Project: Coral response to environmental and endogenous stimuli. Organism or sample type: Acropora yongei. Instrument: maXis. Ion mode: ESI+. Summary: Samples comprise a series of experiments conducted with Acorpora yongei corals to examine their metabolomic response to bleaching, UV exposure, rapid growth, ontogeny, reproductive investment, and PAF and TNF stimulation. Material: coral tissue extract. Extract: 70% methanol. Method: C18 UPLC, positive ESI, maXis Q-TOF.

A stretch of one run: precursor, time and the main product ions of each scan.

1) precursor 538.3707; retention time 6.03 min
mz 104.106; i 78
mz 105.113; i 11
mz 132.101; i 28
mz 178.109; i 11
mz 184.071; i 18
mz 252.134; i 11
mz 253.187; i 14
mz 271.067; i 18
mz 284.124; i 12
mz 324.111; i 14
mz 339.150; i 12
mz 354.212; i 11
mz 365.016; i 12
mz 389.191; i 12
mz 395.487; i 17
mz 411.281; i 13
mz 413.658; i 17
mz 451.489; i 14
mz 460.324; i 12
mz 462.777; i 11
mz 536.350; i 27
mz 538.375; i 100

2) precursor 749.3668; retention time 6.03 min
mz 163.118; i 19
mz 228.073; i 17
mz 267.150; i 14
mz 270.138; i 14
mz 366.010; i 24
mz 369.203; i 13
mz 385.216; i 13
mz 389.191; i 18
mz 405.662; i 22
mz 418.232; i 13
mz 419.271; i 16
mz 425.278; i 16
mz 452.191; i 14
mz 454.335; i 13
mz 461.276; i 14
mz 531.248; i 25
mz 537.302; i 15
mz 553.002; i 15
mz 595.006; i 15
mz 679.374; i 15
mz 727.910; i 20
mz 749.368; i 100

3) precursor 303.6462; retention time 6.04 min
mz 104.107; i 54
mz 124.999; i 48
mz 132.032; i 15
mz 154.939; i 27
mz 162.948; i 19
mz 166.060; i 18
mz 180.956; i 23
mz 181.024; i 38
mz 184.072; i 78
mz 185.077; i 20
mz 191.040; i 29
mz 208.003; i 16
mz 209.051; i 20
mz 210.962; i 19
mz 212.237; i 68
mz 213.237; i 20
mz 226.019; i 17
mz 240.027; i 19
mz 240.099; i 100
mz 241.097; i 15
mz 255.096; i 20
mz 273.126; i 14

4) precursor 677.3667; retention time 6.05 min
mz 92.056; i 18
mz 133.099; i 14
mz 146.983; i 14
mz 171.113; i 17
mz 195.103; i 17
mz 196.099; i 15
mz 253.191; i 20
mz 275.063; i 16
mz 310.113; i 18
mz 313.032; i 16
mz 345.213; i 17
mz 349.198; i 46
mz 350.205; i 21
mz 373.129; i 15
mz 375.254; i 15
mz 410.208; i 14
mz 428.432; i 17
mz 436.294; i 16
mz 551.244; i 18
mz 590.350; i 16
mz 650.420; i 14
mz 677.370; i 100

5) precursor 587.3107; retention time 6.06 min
mz 104.112; i 5
mz 146.979; i 5
mz 184.072; i 100
mz 185.077; i 23
mz 186.073; i 5
mz 200.088; i 4
mz 209.117; i 5
mz 254.141; i 6
mz 260.054; i 5
mz 294.686; i 5
mz 309.206; i 5
mz 341.154; i 5
mz 405.298; i 9
mz 434.210; i 6
mz 508.574; i 5
mz 510.758; i 5
mz 525.280; i 19
mz 526.281; i 6
mz 527.279; i 15
mz 531.246; i 18
mz 549.722; i 5
mz 584.349; i 7

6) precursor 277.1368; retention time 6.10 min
mz 95.082; i 14
mz 97.029; i 15
mz 101.010; i 14
mz 107.082; i 24
mz 111.022; i 42
mz 119.017; i 14
mz 131.001; i 68
mz 139.061; i 15
mz 140.020; i 15
mz 147.031; i 35
mz 149.013; i 21
mz 156.036; i 100
mz 157.037; i 28
mz 158.995; i 19
mz 163.960; i 15
mz 177.007; i 15
mz 191.019; i 34
mz 209.010; i 29
mz 217.039; i 28
mz 238.053; i 15
mz 251.044; i 22
mz 277.139; i 15

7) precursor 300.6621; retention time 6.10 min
mz 104.107; i 76
mz 112.989; i 72
mz 123.116; i 45
mz 129.073; i 51
mz 132.103; i 60
mz 135.077; i 45
mz 168.068; i 51
mz 173.135; i 49
mz 181.119; i 52
mz 184.073; i 82
mz 190.947; i 50
mz 197.048; i 100
mz 206.106; i 55
mz 210.969; i 44
mz 214.221; i 44
mz 224.106; i 46
mz 234.137; i 77
mz 236.079; i 46
mz 240.101; i 91
mz 244.022; i 45
mz 258.043; i 44
mz 268.097; i 44

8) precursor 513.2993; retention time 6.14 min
mz 104.106; i 14
mz 109.102; i 6
mz 132.105; i 7
mz 137.017; i 6
mz 145.100; i 7
mz 147.031; i 7
mz 149.087; i 9
mz 166.164; i 6
mz 171.019; i 6
mz 178.108; i 7
mz 219.069; i 9
mz 236.979; i 6
mz 240.108; i 8
mz 242.867; i 6
mz 243.210; i 11
mz 259.087; i 8
mz 318.869; i 6
mz 369.222; i 11
mz 374.884; i 6
mz 401.209; i 6
mz 402.110; i 7
mz 513.300; i 100

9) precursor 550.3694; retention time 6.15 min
mz 135.114; i 15
mz 144.975; i 13
mz 145.105; i 14
mz 184.071; i 20
mz 197.031; i 12
mz 275.178; i 14
mz 293.177; i 16
mz 332.886; i 12
mz 339.938; i 12
mz 350.834; i 15
mz 354.114; i 12
mz 360.267; i 12
mz 363.287; i 23
mz 379.255; i 13
mz 388.272; i 12
mz 416.187; i 12
mz 437.159; i 13
mz 452.737; i 14
mz 462.352; i 15
mz 467.184; i 13
mz 531.413; i 13
mz 550.373; i 100

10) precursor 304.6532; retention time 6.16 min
mz 97.969; i 13
mz 104.105; i 35
mz 109.100; i 16
mz 112.992; i 11
mz 118.919; i 12
mz 124.999; i 22
mz 149.031; i 14
mz 157.112; i 11
mz 158.041; i 20
mz 162.947; i 37
mz 180.957; i 11
mz 181.026; i 33
mz 184.073; i 100
mz 192.954; i 15
mz 198.979; i 11
mz 205.127; i 10
mz 224.072; i 11
mz 233.084; i 13
mz 236.983; i 21
mz 240.100; i 68
mz 241.103; i 14
mz 267.104; i 11

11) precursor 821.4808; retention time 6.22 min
mz 104.109; i 17
mz 237.807; i 11
mz 289.154; i 100
mz 290.156; i 11
mz 307.161; i 17
mz 308.164; i 18
mz 389.308; i 14
mz 429.248; i 11
mz 437.209; i 15
mz 521.850; i 12
mz 525.324; i 11
mz 555.305; i 26
mz 607.837; i 12
mz 623.187; i 11
mz 630.686; i 12
mz 664.991; i 14
mz 669.751; i 16
mz 715.202; i 17
mz 730.731; i 14
mz 775.416; i 12
mz 817.416; i 16
mz 821.473; i 13

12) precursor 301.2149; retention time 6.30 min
mz 91.051; i 27
mz 105.070; i 43
mz 106.078; i 35
mz 107.085; i 38
mz 115.055; i 33
mz 116.062; i 27
mz 117.071; i 100
mz 119.086; i 71
mz 121.101; i 28
mz 125.000; i 26
mz 131.086; i 75
mz 133.099; i 44
mz 134.105; i 26
mz 137.062; i 30
mz 145.100; i 93
mz 147.115; i 25
mz 155.090; i 30
mz 157.100; i 52
mz 159.115; i 50
mz 161.131; i 29
mz 184.071; i 45
mz 185.131; i 38

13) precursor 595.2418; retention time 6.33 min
mz 124.989; i 12
mz 201.002; i 10
mz 246.954; i 13
mz 264.967; i 13
mz 282.978; i 29
mz 284.188; i 11
mz 289.161; i 11
mz 296.209; i 11
mz 300.991; i 23
mz 319.011; i 10
mz 321.279; i 12
mz 326.052; i 14
mz 357.019; i 14
mz 370.225; i 11
mz 375.024; i 12
mz 384.263; i 11
mz 397.213; i 13
mz 443.322; i 10
mz 449.115; i 18
mz 507.242; i 13
mz 535.219; i 15
mz 595.250; i 100

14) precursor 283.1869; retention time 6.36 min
mz 98.982; i 23
mz 104.106; i 100
mz 105.110; i 39
mz 118.921; i 31
mz 119.002; i 24
mz 122.916; i 22
mz 125.005; i 26
mz 130.024; i 46
mz 135.928; i 22
mz 136.931; i 99
mz 149.029; i 21
mz 154.939; i 24
mz 162.944; i 58
mz 180.953; i 26
mz 181.100; i 21
mz 184.073; i 68
mz 198.007; i 24
mz 198.966; i 51
mz 208.007; i 27
mz 210.967; i 24
mz 216.977; i 25
mz 217.975; i 21

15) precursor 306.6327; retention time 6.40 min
mz 107.085; i 34
mz 117.069; i 28
mz 118.920; i 32
mz 119.086; i 27
mz 124.998; i 59
mz 136.930; i 100
mz 154.940; i 84
mz 162.941; i 28
mz 169.039; i 26
mz 172.951; i 51
mz 181.031; i 49
mz 184.073; i 67
mz 185.077; i 32
mz 192.957; i 38
mz 195.967; i 28
mz 210.969; i 82
mz 211.966; i 30
mz 213.975; i 35
mz 228.980; i 48
mz 240.101; i 37
mz 246.993; i 39
mz 267.110; i 33

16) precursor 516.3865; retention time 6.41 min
mz 104.089; i 27
mz 104.107; i 64
mz 107.964; i 21
mz 124.998; i 21
mz 132.101; i 22
mz 157.042; i 17
mz 158.963; i 21
mz 175.011; i 17
mz 178.101; i 21
mz 204.057; i 18
mz 234.151; i 17
mz 236.134; i 18
mz 252.150; i 17
mz 264.159; i 22
mz 267.163; i 20
mz 281.964; i 18
mz 336.155; i 19
mz 338.912; i 21
mz 354.133; i 22
mz 371.217; i 17
mz 469.329; i 19
mz 516.388; i 100

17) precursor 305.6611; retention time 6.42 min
mz 104.105; i 32
mz 125.002; i 32
mz 136.931; i 39
mz 154.942; i 32
mz 162.945; i 26
mz 172.950; i 27
mz 178.049; i 21
mz 180.954; i 26
mz 184.072; i 100
mz 192.954; i 25
mz 210.967; i 37
mz 211.958; i 23
mz 228.977; i 45
mz 240.095; i 83
mz 241.104; i 29
mz 241.977; i 31
mz 244.971; i 20
mz 246.987; i 22
mz 250.953; i 23
mz 269.144; i 20
mz 273.124; i 21
mz 281.096; i 22

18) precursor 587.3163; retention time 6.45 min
mz 104.109; i 17
mz 125.020; i 19
mz 125.094; i 14
mz 151.077; i 14
mz 175.109; i 17
mz 184.073; i 49
mz 185.074; i 18
mz 272.918; i 16
mz 289.156; i 12
mz 293.134; i 12
mz 302.794; i 12
mz 330.017; i 13
mz 357.147; i 12
mz 371.229; i 12
mz 403.173; i 12
mz 409.053; i 16
mz 413.209; i 18
mz 420.078; i 16
mz 450.825; i 15
mz 492.126; i 14
mz 553.855; i 13
mz 587.318; i 100

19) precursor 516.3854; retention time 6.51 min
mz 104.106; i 100
mz 105.113; i 10
mz 109.098; i 9
mz 123.039; i 10
mz 132.099; i 21
mz 165.165; i 9
mz 184.074; i 8
mz 216.063; i 8
mz 231.064; i 11
mz 254.103; i 10
mz 277.179; i 10
mz 282.924; i 8
mz 289.144; i 9
mz 289.991; i 8
mz 296.082; i 11
mz 301.141; i 10
mz 331.175; i 8
mz 403.860; i 9
mz 405.257; i 10
mz 445.327; i 9
mz 461.303; i 9
mz 516.386; i 88

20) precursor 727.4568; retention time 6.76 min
mz 141.988; i 12
mz 177.081; i 11
mz 211.095; i 9
mz 226.947; i 11
mz 319.217; i 14
mz 349.225; i 14
mz 355.231; i 13
mz 373.240; i 11
mz 423.195; i 9
mz 450.144; i 9
mz 523.337; i 11
mz 555.114; i 9
mz 568.861; i 8
mz 578.801; i 11
mz 602.045; i 9
mz 607.826; i 11
mz 616.773; i 7
mz 620.020; i 11
mz 638.853; i 14
mz 649.216; i 13
mz 697.956; i 10
mz 727.457; i 100

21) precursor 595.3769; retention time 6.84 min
mz 89.059; i 13
mz 104.107; i 13
mz 107.964; i 11
mz 176.119; i 13
mz 183.115; i 11
mz 184.075; i 12
mz 201.100; i 11
mz 231.122; i 12
mz 241.053; i 11
mz 280.263; i 16
mz 281.177; i 14
mz 286.905; i 14
mz 319.218; i 17
mz 329.197; i 13
mz 352.839; i 13
mz 377.301; i 14
mz 391.302; i 11
mz 395.866; i 12
mz 449.804; i 12
mz 472.339; i 19
mz 509.927; i 16
mz 595.382; i 100

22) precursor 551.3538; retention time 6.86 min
mz 115.961; i 10
mz 125.001; i 7
mz 157.107; i 6
mz 159.114; i 6
mz 184.073; i 52
mz 186.083; i 6
mz 191.065; i 7
mz 209.192; i 6
mz 249.100; i 7
mz 261.105; i 6
mz 307.184; i 6
mz 319.171; i 6
mz 383.067; i 6
mz 395.470; i 6
mz 413.255; i 6
mz 425.237; i 6
mz 440.921; i 7
mz 442.820; i 7
mz 445.269; i 6
mz 449.331; i 6
mz 461.268; i 8
mz 551.352; i 100

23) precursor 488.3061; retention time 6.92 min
mz 120.965; i 5
mz 121.104; i 5
mz 136.929; i 10
mz 145.997; i 10
mz 176.992; i 63
mz 195.003; i 31
mz 196.004; i 5
mz 220.036; i 7
mz 239.129; i 6
mz 252.917; i 5
mz 262.983; i 6
mz 308.944; i 5
mz 339.114; i 6
mz 366.306; i 11
mz 375.235; i 6
mz 396.258; i 6
mz 427.262; i 14
mz 429.273; i 6
mz 429.335; i 5
mz 445.270; i 100
mz 446.268; i 16
mz 447.285; i 6

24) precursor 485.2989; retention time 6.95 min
mz 145.996; i 9
mz 158.961; i 5
mz 171.155; i 5
mz 176.994; i 8
mz 195.007; i 6
mz 213.072; i 5
mz 270.936; i 5
mz 312.316; i 6
mz 313.326; i 7
mz 346.971; i 4
mz 354.684; i 4
mz 373.952; i 4
mz 383.102; i 4
mz 427.262; i 11
mz 445.269; i 100
mz 446.271; i 11
mz 446.496; i 5
mz 459.205; i 4
mz 465.147; i 4
mz 465.779; i 4
mz 483.235; i 5
mz 483.353; i 5

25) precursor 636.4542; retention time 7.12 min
mz 139.033; i 12
mz 184.072; i 100
mz 186.072; i 10
mz 233.010; i 13
mz 241.161; i 12
mz 254.141; i 12
mz 256.122; i 10
mz 306.096; i 11
mz 306.207; i 9
mz 309.199; i 14
mz 350.891; i 14
mz 355.217; i 9
mz 356.861; i 10
mz 370.240; i 14
mz 385.173; i 9
mz 405.266; i 10
mz 414.889; i 12
mz 500.942; i 12
mz 512.329; i 9
mz 542.365; i 9
mz 579.434; i 10
mz 620.279; i 9

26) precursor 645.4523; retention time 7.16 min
mz 104.106; i 27
mz 105.109; i 10
mz 107.968; i 9
mz 132.102; i 13
mz 133.097; i 10
mz 178.100; i 12
mz 185.069; i 14
mz 207.115; i 9
mz 217.161; i 9
mz 221.014; i 10
mz 237.142; i 8
mz 296.873; i 10
mz 346.871; i 12
mz 388.225; i 8
mz 408.859; i 10
mz 424.876; i 10
mz 427.822; i 13
mz 458.356; i 9
mz 469.225; i 10
mz 541.267; i 11
mz 605.317; i 8
mz 645.449; i 100

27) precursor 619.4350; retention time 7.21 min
mz 118.085; i 13
mz 123.083; i 14
mz 157.089; i 10
mz 184.071; i 14
mz 205.121; i 12
mz 207.076; i 11
mz 246.947; i 13
mz 255.909; i 12
mz 256.109; i 11
mz 273.145; i 13
mz 277.110; i 11
mz 280.889; i 11
mz 307.176; i 13
mz 337.233; i 12
mz 353.224; i 13
mz 425.168; i 13
mz 434.227; i 14
mz 448.260; i 16
mz 461.699; i 13
mz 462.465; i 13
mz 556.119; i 15
mz 619.436; i 100

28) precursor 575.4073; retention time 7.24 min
mz 131.089; i 13
mz 226.950; i 14
mz 253.926; i 16
mz 290.265; i 14
mz 301.939; i 13
mz 309.129; i 17
mz 312.265; i 13
mz 314.852; i 12
mz 319.228; i 10
mz 334.912; i 14
mz 347.150; i 14
mz 349.196; i 13
mz 389.222; i 13
mz 389.302; i 28
mz 391.278; i 14
mz 393.336; i 10
mz 396.864; i 13
mz 451.831; i 13
mz 462.327; i 15
mz 462.824; i 12
mz 573.396; i 12
mz 575.415; i 100

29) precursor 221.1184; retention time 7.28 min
mz 98.976; i 15
mz 105.074; i 19
mz 112.991; i 34
mz 113.060; i 13
mz 117.071; i 14
mz 123.041; i 13
mz 131.000; i 100
mz 131.084; i 44
mz 132.999; i 16
mz 134.943; i 15
mz 145.056; i 13
mz 147.072; i 16
mz 149.012; i 29
mz 151.017; i 14
mz 153.072; i 14
mz 155.043; i 15
mz 155.084; i 13
mz 164.013; i 13
mz 169.011; i 14
mz 181.985; i 13
mz 211.058; i 13
mz 213.049; i 20

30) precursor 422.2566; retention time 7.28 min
mz 129.071; i 8
mz 131.000; i 19
mz 132.023; i 7
mz 166.095; i 8
mz 175.093; i 7
mz 179.102; i 7
mz 184.091; i 8
mz 186.146; i 8
mz 193.104; i 11
mz 201.159; i 7
mz 221.119; i 100
mz 230.124; i 7
mz 242.139; i 8
mz 261.095; i 8
mz 271.116; i 8
mz 367.197; i 46
mz 368.197; i 11
mz 385.231; i 8
mz 403.281; i 71
mz 404.289; i 31
mz 405.290; i 10
mz 422.255; i 24

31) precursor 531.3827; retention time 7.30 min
mz 167.959; i 13
mz 198.986; i 11
mz 249.153; i 11
mz 250.112; i 22
mz 251.162; i 12
mz 256.909; i 16
mz 312.019; i 14
mz 316.836; i 13
mz 321.190; i 12
mz 359.807; i 12
mz 367.229; i 10
mz 373.218; i 16
mz 404.297; i 14
mz 433.277; i 13
mz 436.203; i 13
mz 450.702; i 19
mz 451.138; i 17
mz 473.282; i 10
mz 499.326; i 16
mz 514.340; i 15
mz 528.326; i 11
mz 531.384; i 100

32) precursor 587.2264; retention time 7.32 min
mz 151.069; i 12
mz 223.096; i 12
mz 248.908; i 11
mz 264.936; i 14
mz 288.921; i 13
mz 298.890; i 11
mz 305.063; i 11
mz 325.244; i 17
mz 359.203; i 12
mz 362.277; i 11
mz 366.874; i 12
mz 387.179; i 15
mz 405.891; i 12
mz 417.846; i 11
mz 425.270; i 14
mz 429.875; i 16
mz 445.865; i 11
mz 483.200; i 13
mz 499.215; i 18
mz 542.379; i 13
mz 585.318; i 11
mz 587.230; i 100

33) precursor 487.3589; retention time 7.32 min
mz 109.100; i 6
mz 159.121; i 8
mz 171.004; i 8
mz 199.118; i 9
mz 207.093; i 9
mz 227.965; i 6
mz 231.067; i 8
mz 239.092; i 8
mz 257.104; i 6
mz 281.086; i 6
mz 321.155; i 7
mz 349.118; i 7
mz 353.213; i 6
mz 361.266; i 7
mz 362.322; i 6
mz 367.193; i 26
mz 368.196; i 16
mz 383.144; i 6
mz 385.204; i 7
mz 386.201; i 6
mz 403.271; i 17
mz 487.359; i 100

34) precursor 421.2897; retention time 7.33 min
mz 123.118; i 12
mz 131.000; i 16
mz 133.097; i 11
mz 149.022; i 17
mz 157.097; i 11
mz 183.117; i 10
mz 198.122; i 12
mz 204.117; i 10
mz 205.119; i 10
mz 250.150; i 11
mz 258.961; i 10
mz 263.264; i 11
mz 277.137; i 10
mz 309.136; i 13
mz 319.218; i 11
mz 359.226; i 11
mz 364.287; i 10
mz 367.210; i 10
mz 403.282; i 100
mz 404.284; i 31
mz 405.298; i 10
mz 417.199; i 10

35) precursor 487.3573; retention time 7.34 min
mz 160.992; i 10
mz 190.046; i 9
mz 204.993; i 10
mz 231.095; i 12
mz 239.049; i 10
mz 251.127; i 9
mz 281.076; i 10
mz 317.102; i 11
mz 353.199; i 10
mz 353.774; i 10
mz 355.862; i 10
mz 367.197; i 32
mz 368.192; i 16
mz 385.201; i 10
mz 385.275; i 12
mz 397.118; i 12
mz 403.282; i 18
mz 419.332; i 10
mz 423.213; i 12
mz 427.251; i 9
mz 445.251; i 9
mz 487.359; i 100

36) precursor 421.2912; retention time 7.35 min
mz 97.033; i 12
mz 105.068; i 11
mz 123.045; i 15
mz 147.041; i 20
mz 172.114; i 11
mz 175.090; i 13
mz 183.031; i 14
mz 192.076; i 15
mz 204.062; i 13
mz 253.140; i 13
mz 304.893; i 12
mz 332.193; i 18
mz 338.150; i 13
mz 350.901; i 12
mz 385.262; i 18
mz 401.299; i 17
mz 403.278; i 100
mz 404.281; i 50
mz 405.178; i 12
mz 406.400; i 12
mz 419.270; i 17
mz 419.277; i 15

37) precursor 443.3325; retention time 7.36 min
mz 109.097; i 10
mz 133.102; i 8
mz 181.081; i 10
mz 184.066; i 8
mz 187.010; i 13
mz 218.130; i 12
mz 235.169; i 12
mz 245.024; i 9
mz 261.131; i 9
mz 270.946; i 6
mz 291.168; i 6
mz 329.110; i 7
mz 352.973; i 9
mz 363.277; i 12
mz 363.304; i 8
mz 369.188; i 9
mz 383.180; i 8
mz 396.246; i 6
mz 401.082; i 8
mz 417.256; i 6
mz 427.279; i 7
mz 443.334; i 100

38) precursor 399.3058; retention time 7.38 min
mz 109.102; i 15
mz 110.106; i 17
mz 113.094; i 14
mz 151.150; i 12
mz 152.074; i 14
mz 153.092; i 14
mz 163.011; i 14
mz 164.988; i 12
mz 171.108; i 16
mz 175.106; i 12
mz 181.130; i 13
mz 183.066; i 14
mz 184.066; i 12
mz 205.073; i 16
mz 205.161; i 11
mz 205.210; i 15
mz 222.936; i 13
mz 243.087; i 10
mz 244.924; i 10
mz 307.927; i 11
mz 357.132; i 9
mz 399.308; i 100

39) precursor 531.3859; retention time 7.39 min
mz 123.047; i 12
mz 136.117; i 16
mz 142.934; i 13
mz 173.118; i 17
mz 180.127; i 12
mz 184.066; i 12
mz 194.941; i 14
mz 207.064; i 11
mz 218.113; i 14
mz 285.114; i 13
mz 302.929; i 12
mz 331.910; i 16
mz 333.170; i 17
mz 333.239; i 12
mz 334.850; i 15
mz 381.195; i 12
mz 390.837; i 13
mz 415.274; i 10
mz 421.245; i 14
mz 436.144; i 17
mz 469.299; i 11
mz 531.386; i 100

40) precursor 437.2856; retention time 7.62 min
mz 104.107; i 14
mz 109.100; i 16
mz 138.979; i 17
mz 158.991; i 15
mz 175.113; i 27
mz 179.105; i 18
mz 204.111; i 15
mz 217.079; i 16
mz 221.110; i 18
mz 222.894; i 17
mz 224.081; i 15
mz 255.027; i 14
mz 291.049; i 18
mz 307.190; i 15
mz 349.201; i 18
mz 350.223; i 16
mz 351.218; i 17
mz 403.279; i 100
mz 404.279; i 31
mz 417.289; i 18
mz 417.768; i 14
mz 421.270; i 15

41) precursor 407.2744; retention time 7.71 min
mz 93.065; i 10
mz 104.107; i 12
mz 109.062; i 11
mz 140.062; i 12
mz 149.022; i 11
mz 149.107; i 10
mz 167.107; i 11
mz 169.052; i 17
mz 175.143; i 10
mz 195.116; i 10
mz 198.052; i 12
mz 242.913; i 11
mz 252.030; i 10
mz 281.168; i 18
mz 282.173; i 21
mz 295.152; i 51
mz 297.150; i 10
mz 320.328; i 10
mz 324.907; i 10
mz 361.281; i 16
mz 405.330; i 11
mz 407.277; i 100

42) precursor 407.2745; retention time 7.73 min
mz 110.100; i 10
mz 122.096; i 13
mz 131.014; i 9
mz 149.020; i 16
mz 156.942; i 11
mz 179.150; i 9
mz 188.920; i 11
mz 218.966; i 10
mz 231.097; i 10
mz 250.957; i 12
mz 263.022; i 9
mz 265.886; i 9
mz 281.170; i 20
mz 289.009; i 9
mz 295.154; i 52
mz 295.198; i 9
mz 296.150; i 9
mz 308.849; i 11
mz 311.197; i 11
mz 341.268; i 10
mz 372.203; i 9
mz 407.279; i 100

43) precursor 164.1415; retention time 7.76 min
mz 106.068; i 15
mz 120.084; i 33
mz 121.086; i 8
mz 124.010; i 14
mz 134.099; i 100
mz 135.104; i 42
mz 136.008; i 13
mz 136.107; i 21
mz 140.032; i 21
mz 146.101; i 22
mz 148.114; i 49
mz 148.131; i 13
mz 149.118; i 35
mz 151.006; i 16
mz 164.143; i 14

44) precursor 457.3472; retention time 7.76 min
mz 160.117; i 21
mz 184.072; i 17
mz 189.128; i 16
mz 237.077; i 16
mz 239.049; i 14
mz 254.103; i 16
mz 259.172; i 20
mz 261.143; i 17
mz 277.962; i 16
mz 284.886; i 17
mz 295.110; i 15
mz 295.203; i 20
mz 296.195; i 18
mz 309.227; i 20
mz 314.206; i 19
mz 321.030; i 17
mz 323.935; i 17
mz 331.216; i 17
mz 343.264; i 18
mz 455.175; i 14
mz 455.455; i 20
mz 457.349; i 100

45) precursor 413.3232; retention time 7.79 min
mz 107.964; i 15
mz 109.031; i 14
mz 109.094; i 13
mz 117.071; i 10
mz 132.086; i 14
mz 135.074; i 10
mz 139.072; i 16
mz 147.109; i 11
mz 150.129; i 24
mz 153.065; i 13
mz 179.110; i 10
mz 191.035; i 14
mz 217.100; i 12
mz 235.062; i 10
mz 267.071; i 12
mz 315.117; i 14
mz 367.195; i 58
mz 368.192; i 13
mz 369.172; i 11
mz 371.175; i 14
mz 411.277; i 11
mz 413.327; i 100

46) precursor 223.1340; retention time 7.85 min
mz 93.077; i 12
mz 98.973; i 13
mz 101.949; i 12
mz 102.965; i 13
mz 105.070; i 16
mz 106.074; i 11
mz 107.087; i 13
mz 112.989; i 23
mz 119.086; i 10
mz 121.104; i 10
mz 125.096; i 11
mz 127.010; i 12
mz 131.002; i 100
mz 131.087; i 15
mz 135.056; i 11
mz 135.083; i 11
mz 143.062; i 13
mz 149.011; i 28
mz 150.014; i 10
mz 169.034; i 10
mz 191.043; i 10
mz 203.125; i 12

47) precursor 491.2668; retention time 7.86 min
mz 123.114; i 9
mz 138.100; i 11
mz 161.090; i 11
mz 178.012; i 10
mz 185.110; i 7
mz 220.933; i 8
mz 240.994; i 9
mz 265.114; i 9
mz 289.215; i 9
mz 291.147; i 10
mz 316.181; i 8
mz 363.178; i 8
mz 365.145; i 9
mz 371.226; i 100
mz 372.230; i 19
mz 374.214; i 8
mz 389.235; i 28
mz 390.253; i 12
mz 413.269; i 9
mz 437.200; i 8
mz 473.390; i 9
mz 481.176; i 8

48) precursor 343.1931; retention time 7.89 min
mz 95.048; i 18
mz 105.004; i 24
mz 105.072; i 17
mz 110.974; i 17
mz 119.083; i 16
mz 139.009; i 17
mz 141.023; i 16
mz 149.032; i 17
mz 171.032; i 17
mz 173.060; i 17
mz 183.085; i 23
mz 185.088; i 17
mz 201.040; i 18
mz 211.057; i 26
mz 223.069; i 22
mz 223.096; i 17
mz 224.075; i 19
mz 240.068; i 19
mz 247.109; i 19
mz 263.089; i 16
mz 341.170; i 21
mz 343.193; i 100

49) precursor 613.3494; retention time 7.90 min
mz 133.099; i 39
mz 149.097; i 39
mz 163.112; i 47
mz 173.133; i 39
mz 183.115; i 44
mz 185.131; i 47
mz 197.096; i 37
mz 198.134; i 57
mz 199.150; i 43
mz 211.149; i 79
mz 212.152; i 47
mz 223.148; i 41
mz 225.164; i 51
mz 226.138; i 37
mz 236.149; i 43
mz 237.164; i 39
mz 249.129; i 37
mz 251.182; i 36
mz 319.203; i 70
mz 535.323; i 41
mz 553.330; i 100
mz 554.334; i 62

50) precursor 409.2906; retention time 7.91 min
mz 105.071; i 25
mz 119.086; i 28
mz 121.101; i 21
mz 131.083; i 18
mz 135.123; i 24
mz 189.125; i 17
mz 189.160; i 18
mz 213.160; i 21
mz 217.082; i 19
mz 231.173; i 25
mz 257.094; i 28
mz 261.188; i 18
mz 273.102; i 22
mz 275.123; i 19
mz 281.170; i 100
mz 282.174; i 18
mz 297.249; i 33
mz 303.142; i 19
mz 313.166; i 18
mz 316.270; i 18
mz 361.277; i 17
mz 407.274; i 46

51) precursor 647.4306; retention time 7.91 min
mz 142.083; i 6
mz 173.097; i 8
mz 223.135; i 7
mz 259.285; i 7
mz 305.261; i 7
mz 311.734; i 6
mz 328.200; i 7
mz 331.215; i 6
mz 342.847; i 7
mz 343.195; i 100
mz 343.241; i 8
mz 344.195; i 40
mz 349.217; i 6
mz 361.201; i 27
mz 362.210; i 20
mz 384.222; i 7
mz 509.153; i 7
mz 583.124; i 6
mz 599.364; i 7
mz 645.409; i 7
mz 645.472; i 7
mz 647.431; i 8

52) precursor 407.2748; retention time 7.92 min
mz 93.071; i 16
mz 105.071; i 36
mz 107.087; i 25
mz 119.089; i 27
mz 121.101; i 24
mz 133.105; i 17
mz 135.116; i 25
mz 145.100; i 16
mz 149.094; i 19
mz 159.121; i 30
mz 161.133; i 26
mz 185.133; i 24
mz 203.144; i 27
mz 203.181; i 48
mz 213.160; i 22
mz 281.169; i 100
mz 297.262; i 18
mz 315.269; i 34
mz 316.274; i 16
mz 343.192; i 30
mz 350.227; i 16
mz 407.277; i 45

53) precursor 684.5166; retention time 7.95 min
mz 95.083; i 11
mz 112.958; i 9
mz 131.093; i 10
mz 170.109; i 13
mz 219.063; i 12
mz 225.164; i 11
mz 226.962; i 13
mz 262.918; i 13
mz 279.128; i 12
mz 297.201; i 16
mz 298.211; i 12
mz 312.860; i 10
mz 339.278; i 11
mz 349.218; i 9
mz 355.213; i 9
mz 371.217; i 9
mz 504.413; i 9
mz 594.152; i 10
mz 627.404; i 14
mz 637.235; i 10
mz 682.549; i 10
mz 684.517; i 100

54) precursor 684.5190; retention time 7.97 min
mz 144.104; i 18
mz 148.095; i 18
mz 179.102; i 19
mz 186.080; i 17
mz 198.136; i 17
mz 232.124; i 17
mz 260.176; i 16
mz 297.204; i 31
mz 314.184; i 21
mz 319.167; i 18
mz 319.210; i 18
mz 322.122; i 19
mz 357.272; i 19
mz 362.265; i 17
mz 368.267; i 18
mz 378.840; i 22
mz 403.276; i 17
mz 426.271; i 16
mz 627.411; i 18
mz 650.917; i 20
mz 682.502; i 17
mz 684.517; i 100

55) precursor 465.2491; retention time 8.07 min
mz 121.101; i 17
mz 177.113; i 18
mz 194.930; i 19
mz 218.033; i 17
mz 235.065; i 16
mz 236.964; i 18
mz 239.899; i 17
mz 240.898; i 16
mz 241.093; i 19
mz 249.178; i 18
mz 294.311; i 19
mz 305.150; i 21
mz 332.806; i 19
mz 363.152; i 18
mz 365.229; i 16
mz 371.223; i 28
mz 390.243; i 17
mz 391.258; i 19
mz 423.196; i 16
mz 447.239; i 100
mz 447.415; i 17
mz 448.245; i 56

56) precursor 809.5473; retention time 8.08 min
mz 185.075; i 11
mz 226.953; i 16
mz 261.227; i 12
mz 294.937; i 15
mz 311.924; i 11
mz 364.306; i 12
mz 385.274; i 13
mz 403.280; i 68
mz 407.030; i 9
mz 427.252; i 32
mz 429.263; i 100
mz 430.192; i 10
mz 430.260; i 29
mz 431.277; i 21
mz 431.318; i 20
mz 432.271; i 20
mz 450.394; i 9
mz 459.205; i 13
mz 500.875; i 9
mz 610.755; i 10
mz 663.411; i 10
mz 733.380; i 11

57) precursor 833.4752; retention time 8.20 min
mz 184.072; i 100
mz 184.977; i 7
mz 185.077; i 29
mz 200.944; i 8
mz 260.000; i 7
mz 390.023; i 8
mz 399.123; i 12
mz 405.273; i 7
mz 478.840; i 10
mz 502.230; i 8
mz 564.778; i 9
mz 580.177; i 8
mz 580.488; i 11
mz 589.774; i 10
mz 613.831; i 11
mz 620.407; i 7
mz 621.432; i 8
mz 696.312; i 10
mz 812.557; i 9
mz 814.585; i 8
mz 830.587; i 17
mz 833.478; i 21

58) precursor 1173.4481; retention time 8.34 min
mz 218.924; i 4
mz 243.935; i 5
mz 409.169; i 4
mz 413.726; i 4
mz 429.297; i 3
mz 524.180; i 5
mz 583.984; i 4
mz 586.883; i 4
mz 586.922; i 3
mz 587.032; i 5
mz 587.228; i 100
mz 588.233; i 53
mz 588.296; i 4
mz 588.475; i 4
mz 589.234; i 15
mz 591.511; i 4
mz 702.607; i 4
mz 992.008; i 3
mz 1021.630; i 6
mz 1037.780; i 4
mz 1053.514; i 4
mz 1128.426; i 5

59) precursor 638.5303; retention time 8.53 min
mz 145.105; i 9
mz 158.968; i 10
mz 177.158; i 13
mz 178.126; i 11
mz 182.079; i 13
mz 185.080; i 9
mz 195.172; i 9
mz 215.137; i 9
mz 226.949; i 23
mz 241.146; i 10
mz 247.197; i 11
mz 247.241; i 11
mz 257.126; i 9
mz 297.211; i 18
mz 298.208; i 13
mz 333.824; i 10
mz 338.191; i 13
mz 369.911; i 10
mz 430.882; i 10
mz 551.179; i 12
mz 636.524; i 13
mz 638.533; i 100

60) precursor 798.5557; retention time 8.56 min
mz 125.000; i 7
mz 153.126; i 7
mz 159.119; i 9
mz 184.074; i 100
mz 185.071; i 11
mz 187.141; i 7
mz 263.125; i 8
mz 296.904; i 7
mz 305.174; i 7
mz 336.119; i 7
mz 359.264; i 7
mz 378.906; i 7
mz 383.320; i 9
mz 389.847; i 8
mz 427.304; i 7
mz 437.242; i 8
mz 437.405; i 7
mz 665.196; i 7
mz 762.530; i 7
mz 780.557; i 7
mz 795.602; i 11
mz 798.565; i 15
